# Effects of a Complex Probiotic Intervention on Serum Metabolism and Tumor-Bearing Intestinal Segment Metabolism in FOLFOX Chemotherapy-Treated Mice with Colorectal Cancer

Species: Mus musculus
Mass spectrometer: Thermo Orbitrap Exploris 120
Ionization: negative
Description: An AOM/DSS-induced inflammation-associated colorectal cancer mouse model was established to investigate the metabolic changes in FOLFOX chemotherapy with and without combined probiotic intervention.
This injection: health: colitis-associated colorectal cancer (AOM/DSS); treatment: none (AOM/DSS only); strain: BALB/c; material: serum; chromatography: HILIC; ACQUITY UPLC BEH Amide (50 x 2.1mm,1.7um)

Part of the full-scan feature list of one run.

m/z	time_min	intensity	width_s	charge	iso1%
272.085	3.75	8.1e5	3	1	9
428.108	3.75	7.6e5	3	-	-
193.035	3.75	5.8e5	3	1	8
99.008	3.75	5.2e5	3	-	-
131.046	3.75	4.6e5	3	-	-
253.008	3.75	4.5e5	3	-	-
319.089	3.75	4.3e5	3	-	-
101.024	3.75	4.2e5	4	1	15
228.063	3.75	4.2e5	3	1	9
197.021	3.75	3.9e5	3	-	-
398.119	3.75	3.9e5	3	1	16
595.200	3.75	3.5e5	3	-	-
286.101	3.75	3.4e5	3	-	-
374.121	3.75	3.1e5	2	-	-
227.064	3.75	3.0e5	8	-	-
203.028	3.75	2.5e5	13	1	6
655.220	3.75	2.5e5	3	-	-
103.003	3.75	2.4e5	3	-	-
77.054	3.75	2.3e5	2	-	-
167.043	3.75	2.2e5	7	-	-
103.040	3.75	2.1e5	4	-	-
659.265	3.75	2.0e5	3	-	-
119.023	3.75	1.8e5	3	-	-
219.175	3.75	1.7e5	5	-	-
74.024	3.75	1.7e5	3	-	-
677.202	3.75	1.5e5	3	-	-
187.108	3.75	1.5e5	3	-	-
192.988	3.75	1.4e5	3	-	-
597.179	3.75	1.4e5	3	-	-
88.040	3.75	1.3e5	4	-	-
657.199	3.75	1.3e5	3	-	-
112.051	3.75	1.2e5	5	-	-
257.042	3.75	1.2e5	3	-	-
297.243	3.75	1.2e5	6	1	26
120.038	3.75	1.1e5	2	-	-
113.024	3.75	1.1e5	4	-	-
168.077	3.75	1.1e5	3	-	-
133.014	3.75	1.0e5	3	-	-
78.959	3.75	9.8e4	3	-	-
679.180	3.75	9.4e4	3	-	-
112.985	3.75	9.4e4	4	-	-
245.074	3.75	9.1e4	3	-	-
124.040	3.75	8.8e4	5	-	-
114.056	3.75	8.6e4	4	-	-
94.980	3.75	7.6e4	3	-	-
317.001	3.75	7.2e4	3	-	-
113.035	3.75	6.4e4	3	-	-
231.058	3.75	6.3e4	3	-	-
236.105	3.75	6.3e4	6	-	-
338.097	3.75	6.2e4	3	-	-
759.205	3.75	6.2e4	3	-	-
105.038	3.75	6.2e4	3	-	-
388.148	3.75	6.1e4	3	-	-
253.055	3.75	6.0e4	4	-	-
420.103	3.75	5.8e4	3	-	-
267.024	3.75	5.7e4	3	-	-
681.247	3.75	5.5e4	3	-	-
129.019	3.75	5.5e4	4	-	-
98.024	3.75	5.4e4	4	-	-
279.024	3.75	5.4e4	3	-	-
221.154	3.75	5.2e4	5	-	-
414.092	3.75	5.2e4	3	-	-
241.043	3.75	5.0e4	3	-	-
375.152	3.75	4.8e4	3	-	-
71.014	3.75	4.8e4	3	-	-
152.995	3.75	4.8e4	3	-	-
340.076	3.75	4.7e4	3	-	-
102.056	3.75	4.7e4	4	-	-
400.098	3.75	4.6e4	3	-	-
149.046	3.75	4.6e4	3	-	-
234.998	3.75	4.4e4	3	-	-
85.029	3.75	4.2e4	4	-	-
256.980	3.75	3.9e4	3	-	-
90.009	3.75	3.8e4	4	-	-
285.270	3.75	3.8e4	9	-	-
174.992	3.75	3.7e4	22	-	-
207.003	3.75	3.5e4	3	-	-
925.192	3.75	3.5e4	3	-	-
114.019	3.75	3.4e4	3	-	-
360.068	3.75	3.2e4	3	-	-
122.024	3.75	3.1e4	4	-	-
257.938	3.75	2.8e4	4	-	-
209.045	3.75	2.7e4	5	-	-
127.897	3.75	2.7e4	5	-	-
322.112	3.75	2.7e4	3	-	-
255.250	3.75	2.6e4	7	-	-
144.029	3.75	2.5e4	3	-	-
270.251	3.75	2.2e4	5	-	-
157.086	3.75	2.2e4	6	-	-
143.071	3.75	2.0e4	6	-	-
191.055	3.75	1.9e4	8	-	-
414.293	3.75	1.9e4	8	-	-
210.053	3.76	7.7e5	3	1	6
189.012	3.76	5.1e5	6	-	-
131.034	3.76	3.6e5	3	-	-
299.096	3.76	3.1e5	3	-	-
285.069	3.76	1.4e5	3	-	-
284.089	3.76	1.0e5	3	-	-
200.055	3.76	8.4e4	3	-	-
224.069	3.76	7.9e4	3	-	-
